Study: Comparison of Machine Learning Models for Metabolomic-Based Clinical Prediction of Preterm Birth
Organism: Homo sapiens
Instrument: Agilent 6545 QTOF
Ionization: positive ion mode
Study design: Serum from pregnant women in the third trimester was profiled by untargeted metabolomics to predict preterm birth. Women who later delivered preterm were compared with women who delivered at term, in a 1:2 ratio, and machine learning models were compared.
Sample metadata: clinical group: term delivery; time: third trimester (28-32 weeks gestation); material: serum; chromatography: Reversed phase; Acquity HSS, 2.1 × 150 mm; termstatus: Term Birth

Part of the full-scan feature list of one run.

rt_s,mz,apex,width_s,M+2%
286,791.457,6.4e2,17,-
286,427.741,6.2e2,9,-
286,323.094,5.7e2,3,-
286,252.128,5.4e2,12,-
286,253.140,2.6e3,7,-
286,416.750,7.9e2,10,-
286,539.667,5.4e2,9,-
286,726.917,5.1e2,25,-
286,736.442,2.4e3,17,-
286,733.423,7.4e2,24,-
286,810.504,6.6e2,11,-
286,580.260,5.3e2,3,-
287,251.125,3.8e3,10,-
287,179.068,2.2e3,18,-
287,406.261,6.5e2,10,-
287,643.372,5.6e2,13,-
287,121.088,1.6e3,3,-
287,231.099,1.0e3,8,-
287,329.156,8.1e2,5,-
287,218.115,7.7e2,4,-
287,894.513,6.8e2,15,-
287,261.070,6.4e2,3,-
287,790.953,5.2e2,13,-
287,209.115,2.8e3,4,-
287,830.978,1.1e3,11,-
287,391.192,9.5e2,6,-
287,126.593,9.0e2,3,-
287,792.198,7.6e2,4,-
287,234.148,6.3e2,3,-
287,363.478,5.3e2,3,-
287,917.028,5.2e2,14,-
288,674.252,5.7e2,3,-
288,792.402,5.7e2,5,-
288,837.985,5.3e2,16,-
288,666.270,1.8e3,3,-
288,655.279,1.4e3,3,-
288,886.512,1.2e3,11,-
288,791.997,1.0e3,5,-
288,685.102,9.6e2,4,-
288,685.355,8.3e2,4,-
288,791.799,8.2e2,5,-
288,449.838,7.9e2,4,-
288,642.870,6.8e2,13,-
288,424.732,5.7e2,13,-
288,791.597,5.0e2,4,-
288,161.057,1.7e3,4,-
288,839.481,1.4e3,12,-
288,684.854,5.8e2,3,-
288,781.950,5.4e2,15,-
288,576.216,5.1e2,3,-
289,676.669,1.3e3,4,-
289,211.143,1.1e3,3,-
289,576.350,5.8e2,15,-
289,480.266,5.1e2,12,-
289,197.078,1.5e3,4,-
289,122.058,1.1e3,4,-
289,941.544,1.1e3,14,-
289,227.126,1.0e3,7,-
289,565.225,6.7e2,3,-
289,429.268,5.1e2,3,-
289,165.089,2.0e3,4,-
289,272.185,1.6e3,3,-
289,895.015,1.2e3,10,-
289,973.063,5.5e2,11,-
290,475.324,2.9e3,3,-
290,249.110,2.9e3,4,-
290,613.339,2.3e3,3,-
290,181.084,2.0e3,7,-
290,788.466,1.9e3,15,-
290,580.345,1.3e3,8,-
290,950.549,1.2e3,12,-
290,886.010,1.1e3,10,-
290,260.139,9.8e2,3,-
290,698.406,7.6e2,15,-
290,242.211,5.3e2,2,-
290,263.125,5.2e2,5,-
290,837.483,6.0e2,18,-
290,608.382,5.5e2,3,-
290,613.377,5.1e2,14,-
290,538.809,1.4e3,16,-
290,318.164,1.3e3,3,-
290,894.013,7.1e2,16,-
290,180.045,6.8e2,3,-
291,421.240,2.8e3,6,-
291,215.126,8.7e2,7,-
291,455.262,8.7e2,3,-
291,472.284,8.3e2,16,-
291,655.734,7.9e2,8,-
291,233.115,6.9e2,6,-
291,655.534,5.7e2,6,-
291,950.046,5.2e2,15,-
291,317.156,1.1e3,9,-
291,527.818,7.5e2,14,-
291,844.491,5.4e2,27,-
291,901.524,5.4e2,24,-
292,273.130,1.0e3,4,-
292,247.055,9.1e2,5,-
292,942.046,8.8e2,11,-
292,753.939,7.3e2,10,-
292,997.078,7.1e2,12,-
292,957.573,2.9e3,16,-
292,207.099,2.7e3,4,-
292,951.552,7.3e2,13,-
292,749.447,5.3e2,19,-
292,229.105,3.5e3,6,-
292,98.044,9.3e2,3,-
292,691.413,7.5e2,21,-
292,200.059,7.1e2,3,-
292,483.776,7.0e2,12,-
292,271.060,5.8e2,3,-
292,902.021,5.4e2,14,-
292,98.975,5.4e2,2,-
293,650.880,6.2e2,12,-
293,472.785,5.8e2,13,-
293,824.477,5.4e2,6,-
293,543.313,5.3e2,23,-
293,956.557,5.2e2,21,-
293,461.293,1.5e3,12,-
293,352.164,1.4e3,3,-
293,942.546,8.9e2,13,-
293,949.548,6.8e2,16,-
293,595.345,5.1e2,21,-
293,372.225,1.2e3,3,-
293,162.089,7.5e2,4,-
293,315.134,5.8e2,4,-
293,692.416,5.7e2,20,-
294,153.055,1.9e3,3,-
294,703.413,1.3e3,7,-
294,525.302,1.2e3,17,-
294,140.107,1.0e3,4,-
294,899.533,1.3e3,15,-
294,809.972,6.0e2,12,-
294,594.344,1.4e3,15,-
294,167.106,7.6e2,7,-
294,281.185,7.1e2,3,-
295,865.006,5.5e2,11,-
295,221.078,1.4e3,3,-
295,705.912,1.2e3,14,-
295,948.550,5.4e2,24,-
295,182.087,5.2e2,11,-
295,704.418,5.1e2,17,-
295,233.078,2.2e3,4,-
295,638.885,6.2e2,15,-
296,649.877,1.4e3,16,-
296,516.827,1.0e3,15,-
296,809.473,7.8e2,14,-
296,275.125,5.1e2,9,-
296,243.120,3.4e3,6,-
296,199.094,3.1e3,3,-
296,340.177,1.3e3,4,-
296,657.369,9.9e2,3,-
296,539.311,9.5e2,14,-
296,486.190,8.3e2,4,-
296,572.862,7.7e2,11,-
296,971.370,7.6e2,3,-
296,627.894,7.4e2,15,-
296,583.351,7.4e2,16,-
296,199.131,7.0e2,4,-
296,261.065,5.2e2,4,-
296,865.507,7.4e2,11,-
296,921.040,5.1e2,11,-
297,705.413,1.5e3,17,-
297,383.196,1.0e3,3,-
297,178.086,6.4e2,4,-
297,435.218,6.3e2,7,-
297,683.426,6.1e2,17,-
297,860.514,5.3e2,19,-
297,345.187,5.3e2,9,-
297,329.156,1.3e3,4,-
297,169.086,2.0e3,4,-
297,288.032,1.3e3,4,-
297,124.533,9.2e2,3,-
297,183.101,7.3e2,4,-
297,583.853,6.8e2,12,-
298,109.064,2.4e3,4,-
298,490.321,1.3e3,3,-
298,920.539,6.5e2,13,-
298,694.418,6.1e2,17,-
298,238.143,6.0e2,3,-
298,628.395,5.7e2,15,-
298,265.104,1.2e3,5,-
298,803.479,5.8e2,24,-
298,121.088,8.7e2,3,-
298,140.596,7.6e2,3,-
299,636.371,8.4e2,21,-
299,802.480,6.7e2,22,-
299,566.330,6.6e2,4,-
299,359.166,6.4e2,4,-
299,815.484,5.5e2,21,-
299,465.266,1.6e3,6,-
299,760.945,1.4e3,13,-
299,572.360,9.5e2,15,-
299,165.089,1.9e3,4,-
299,712.418,5.7e2,19,-
300,281.099,1.1e3,4,-
300,814.482,8.8e2,14,-
300,750.452,5.4e2,14,-
300,207.099,1.8e3,5,-
300,761.448,1.5e3,14,-
300,196.094,9.1e2,4,-
300,323.122,5.4e2,3,-
301,271.115,1.7e3,5,-
301,858.505,5.1e2,26,-
301,175.073,1.0e3,4,-
301,823.486,5.7e2,18,63
301,372.225,9.8e2,3,-
301,213.110,8.4e2,5,-
301,873.516,5.3e2,21,-
302,109.101,2.9e3,4,-
302,362.190,1.4e3,4,-
302,105.033,1.2e3,4,-
302,219.062,1.0e3,3,-
302,701.395,5.9e2,4,-
302,361.182,9.7e2,8,-
302,125.541,7.6e2,4,-
302,153.091,2.3e3,4,-
303,816.480,1.7e3,14,-
303,872.515,1.6e3,12,-
303,171.102,1.2e3,3,-
303,928.550,9.4e2,15,-
303,188.128,6.8e2,4,-
303,167.038,5.9e2,3,-
303,747.438,5.8e2,22,-
303,257.099,1.6e3,4,-
304,114.091,1.1e3,3,-
304,215.127,1.1e3,4,-
304,219.099,1.6e3,4,-
304,816.980,1.4e3,13,-
304,155.070,6.1e2,5,-
304,768.455,5.0e2,24,-
304,247.093,2.3e3,4,-
305,199.094,3.3e3,3,-
305,539.303,2.9e3,3,-
305,927.548,1.5e3,14,-
305,872.013,1.2e3,15,-
305,534.346,5.6e2,3,-
305,935.055,5.3e2,17,-
305,177.089,1.2e3,4,-
305,925.549,7.0e2,19,-
306,232.985,1.6e3,7,-
306,317.156,8.9e2,3,-
306,104.043,5.2e2,5,-
306,335.137,2.6e3,5,-
306,983.081,1.1e3,13,-
306,509.291,9.2e2,5,-
307,145.070,2.0e3,6,-
307,124.557,8.6e2,5,-
307,199.131,6.6e2,3,-
307,934.552,6.3e2,19,-
307,167.106,5.8e2,6,-
307,213.146,2.2e3,4,-
307,189.089,1.9e3,3,-
307,384.204,9.3e2,3,-
307,267.994,6.8e2,7,-
307,212.059,5.7e2,7,-
307,983.583,1.7e3,12,21
307,287.146,1.1e3,14,-
307,125.096,8.7e2,9,-
308,239.089,3.2e3,3,-
308,184.145,8.4e2,3,-
308,167.038,5.0e2,2,-
308,879.521,6.0e2,19,-
309,483.293,7.0e2,4,-
309,241.104,2.0e3,4,-
309,109.101,1.2e3,3,-
309,300.216,9.7e2,3,-
309,682.239,5.0e2,3,-
310,251.088,1.1e3,3,-
310,594.361,8.7e2,4,-
310,990.588,6.4e2,14,-
310,663.265,5.1e2,4,-
310,247.093,2.0e3,4,-
310,253.140,1.2e3,21,-
310,157.133,1.0e3,4,-
311,269.099,2.5e3,3,-
311,583.329,9.7e2,3,-
312,249.109,1.9e3,5,-
312,164.104,1.0e3,3,-
312,271.060,8.9e2,3,-
312,150.091,7.5e2,5,-
312,291.112,1.3e3,12,-
312,406.216,9.3e2,3,-
312,240.120,8.3e2,3,-
312,553.318,5.9e2,5,-
312,131.085,5.6e2,3,-
312,608.375,5.1e2,3,-
313,267.156,8.0e2,3,-
313,212.062,7.2e2,3,-
313,299.181,5.8e2,8,-
313,190.081,3.0e3,3,-
313,210.065,2.2e3,3,-
313,405.208,1.1e3,7,-
313,135.044,1.0e3,4,-
313,107.513,7.9e2,3,-
314,207.099,3.3e3,4,-
314,263.125,1.7e3,3,-
314,317.192,2.5e3,9,-
314,194.118,1.3e3,3,-
314,217.107,5.5e2,5,-
315,123.057,9.5e2,8,-
315,207.159,1.3e3,11,-
315,211.132,6.1e2,10,-
315,728.749,1.0e3,4,-
315,725.242,6.7e2,3,-
315,135.080,5.9e2,7,-
315,739.739,5.2e2,5,-
316,725.744,1.9e3,3,-
316,731.757,8.9e2,4,-
316,316.172,8.6e2,5,-
316,736.733,8.5e2,4,-
316,283.114,2.5e3,4,-
316,284.185,5.2e2,5,-
316,243.120,9.6e2,6,-
316,729.250,7.7e2,4,-
316,726.745,6.7e2,4,-
317,428.230,6.2e2,3,-
317,491.489,6.1e2,3,-
318,295.151,3.3e3,11,-
318,279.120,1.7e3,6,-
318,208.130,1.5e3,6,-
318,386.240,8.1e2,4,-
318,144.061,6.5e2,4,-
318,297.130,6.1e2,8,-
318,321.130,1.0e3,11,-
318,139.112,6.4e2,4,-
318,497.308,6.3e2,7,-
318,186.149,5.9e2,7,-
318,231.158,3.7e3,3,-
318,206.115,9.6e2,4,-
319,343.172,2.5e3,6,-
319,253.104,1.9e3,7,-
319,239.127,1.6e3,4,-
319,449.234,8.2e2,8,-
319,184.206,7.9e2,4,-
320,329.156,8.7e2,7,-
321,223.094,2.8e3,8,-
321,327.177,6.5e2,10,-
321,479.281,2.9e3,7,-
321,267.156,1.6e3,4,-
321,450.242,7.2e2,4,-
321,231.023,2.0e3,3,-
321,197.078,1.6e3,3,-
321,245.115,1.2e3,4,-
321,265.104,8.4e2,12,-
321,221.114,3.5e3,4,-
321,200.128,5.9e2,3,-
322,325.125,2.5e3,3,-
322,249.109,1.8e3,6,-
322,112.084,1.1e3,10,-
323,293.135,1.5e3,9,-
323,163.073,6.0e2,4,-
323,209.048,2.1e3,10,-
323,362.222,9.7e2,9,-
323,385.159,6.2e2,4,-
323,266.047,9.4e2,9,-
323,190.075,6.9e2,6,-
323,151.052,6.4e2,8,-
324,153.091,2.7e3,10,-
324,125.096,1.0e3,10,-
324,250.074,6.0e2,8,-
324,167.038,9.3e2,9,-
324,472.256,6.8e2,3,-
324,208.064,6.2e2,9,-
324,207.099,2.3e3,4,-
324,125.541,1.9e3,10,-
324,171.102,1.5e3,11,-
324,272.185,9.4e2,4,-
324,331.171,6.9e2,12,-
325,197.117,1.2e3,4,-
325,179.106,5.4e2,9,-
325,213.121,1.2e3,3,-
325,638.723,2.6e3,3,-
325,646.708,1.0e3,3,-
326,619.750,2.7e3,3,-
326,630.740,1.2e3,3,-
326,183.101,8.5e2,4,-
326,399.234,7.1e2,2,-
327,523.307,1.9e3,7,-
327,247.087,1.7e3,3,-
327,186.091,5.7e2,2,-
327,107.070,9.9e2,4,-
327,101.043,7.5e2,3,-
327,89.059,5.2e2,3,-
327,373.182,1.1e3,3,-
327,145.017,6.2e2,4,-
328,221.078,2.3e3,5,-
328,425.300,2.0e3,3,-
328,283.114,1.3e3,4,-
328,121.557,6.8e2,3,-
328,493.260,6.3e2,7,-
328,215.127,6.2e2,4,-
328,241.104,2.2e3,4,-
328,494.267,6.4e2,3,-
328,223.169,5.8e2,3,-
329,241.203,1.4e3,4,-
329,213.049,1.1e3,4,-
329,608.376,5.8e2,4,-
329,287.146,2.9e3,4,-
329,123.080,2.6e3,4,-
329,279.120,1.9e3,9,-
